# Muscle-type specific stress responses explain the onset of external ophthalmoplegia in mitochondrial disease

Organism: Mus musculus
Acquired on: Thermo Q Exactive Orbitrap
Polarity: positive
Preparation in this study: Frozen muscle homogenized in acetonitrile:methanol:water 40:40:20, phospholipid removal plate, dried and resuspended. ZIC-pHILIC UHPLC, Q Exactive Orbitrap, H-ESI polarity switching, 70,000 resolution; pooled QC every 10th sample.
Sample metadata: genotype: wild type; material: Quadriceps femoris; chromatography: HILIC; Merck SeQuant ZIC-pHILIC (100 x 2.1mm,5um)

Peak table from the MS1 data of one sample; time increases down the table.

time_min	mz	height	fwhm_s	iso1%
19.39	104.071	1.2e6	11	-
19.57	118.086	2.4e6	6	-
19.57	104.071	1.2e6	7	-
19.65	61.040	1.3e6	16	-
19.71	104.071	1.1e6	7	-
19.81	136.022	3.9e5	30	-
19.83	104.071	1.2e6	10	-
19.83	69.045	2.8e5	116	-
19.95	83.060	5.8e5	5	-
19.99	59.061	1.5e6	12	-
19.99	61.040	1.5e6	103	-
20.01	104.071	1.2e6	8	-
20.01	74.060	5.0e5	93	-
20.03	143.040	6.3e5	22	-
20.15	104.071	1.2e6	7	-
20.23	97.991	2.4e5	305	-
20.31	104.071	1.6e6	10	-
20.31	270.148	1.3e5	20	-
20.33	118.086	2.8e6	42	-
20.33	123.040	1.0e6	63	4
20.33	136.022	4.6e5	220	-
20.44	104.071	1.0e6	23	-
20.52	327.008	3.2e5	21	11
20.52	203.223	2.0e5	21	-
20.54	329.005	3.6e5	18	10
20.54	143.154	1.3e5	31	-
20.58	149.023	5.6e5	16	9
20.58	279.159	4.0e5	14	16
20.58	177.055	1.4e5	17	-
20.58	223.097	1.3e5	14	-
20.60	115.123	2.6e5	27	-
20.60	142.948	2.1e5	33	-
20.60	111.092	1.8e5	24	-
20.62	83.060	1.3e6	13	-
20.64	391.284	2.3e5	17	29
20.64	371.316	1.9e5	24	24
20.64	516.426	1.6e5	16	36
20.68	164.930	1.7e5	33	-
20.68	228.232	1.7e5	19	16
20.68	544.457	1.6e5	13	42
20.68	419.316	1.6e5	22	30
20.70	680.480	1.4e5	8	40
20.70	237.196	1.3e5	17	-
20.72	83.060	2.0e6	6	-
20.72	113.107	3.0e5	26	-
20.72	256.263	1.5e5	14	19
20.80	128.954	6.1e5	20	-
20.82	198.185	2.2e5	22	-
20.84	82.053	7.3e5	11	-
20.86	88.076	5.8e5	122	-
20.90	181.170	1.6e5	13	-
20.92	158.097	1.3e5	16	-
20.94	82.053	9.9e5	11	-
21.04	83.060	2.6e6	7	-
21.06	131.118	2.1e5	193	-
21.08	202.180	1.1e6	37	13
21.08	64.016	6.0e5	35	-
21.18	82.053	1.0e6	10	-
21.26	227.064	2.5e5	17	16
21.28	82.053	1.2e6	11	-
21.36	82.053	1.2e6	5	-
21.46	193.002	1.9e5	37	-
21.46	139.988	1.6e5	30	-
21.58	104.071	9.4e5	59	-
21.68	82.053	1.7e6	18	-
21.70	61.040	1.1e6	11	-
21.70	81.045	7.2e5	60	-
21.74	114.066	2.8e6	20	-
21.74	104.071	9.6e5	20	-
21.74	64.016	6.8e5	28	-
21.87	82.053	1.7e6	12	-
22.03	82.053	1.6e6	8	-
22.15	64.016	8.3e5	22	-
22.21	62.982	4.4e5	64	-
22.23	82.053	2.0e6	6	-
22.25	114.066	2.7e6	16	-
22.25	59.061	2.4e6	4	-
22.25	64.016	1.1e6	17	-
22.25	104.071	9.8e5	24	-
22.33	59.061	2.3e6	23	-
22.33	82.053	1.8e6	11	-
22.33	138.066	3.4e5	125	-
22.51	114.066	2.1e6	12	-
22.69	114.066	2.4e6	11	-
22.69	82.053	1.8e6	6	-
22.69	104.071	8.7e5	34	-
22.69	81.045	7.9e5	75	-
22.71	64.016	1.0e6	33	-
22.75	59.061	1.8e6	6	-
22.79	74.096	2.8e6	10	-
22.79	82.053	1.7e6	16	-
22.85	59.061	1.8e6	5	-
22.91	128.954	1.4e6	69	-
22.93	74.096	2.5e6	10	-
22.93	114.066	1.8e6	11	-
23.03	64.016	1.1e6	6	-
23.07	114.066	2.2e6	11	-
23.07	128.954	1.6e6	12	-
23.17	59.061	1.6e6	51	-
23.37	114.066	2.1e6	13	-
23.37	104.071	9.7e5	24	-
23.37	81.045	7.5e5	26	-
23.39	128.954	2.1e6	18	-
23.41	74.096	2.6e6	8	-
23.41	82.053	1.9e6	31	-
23.41	64.016	1.5e6	36	-
23.41	62.982	1.1e6	53	-
23.57	128.954	2.3e6	10	-
23.61	62.982	1.3e6	14	-
23.65	128.954	2.7e6	7	-
23.79	114.066	1.8e6	5	-
23.81	104.071	8.6e5	11	-
23.83	64.016	1.4e6	10	-
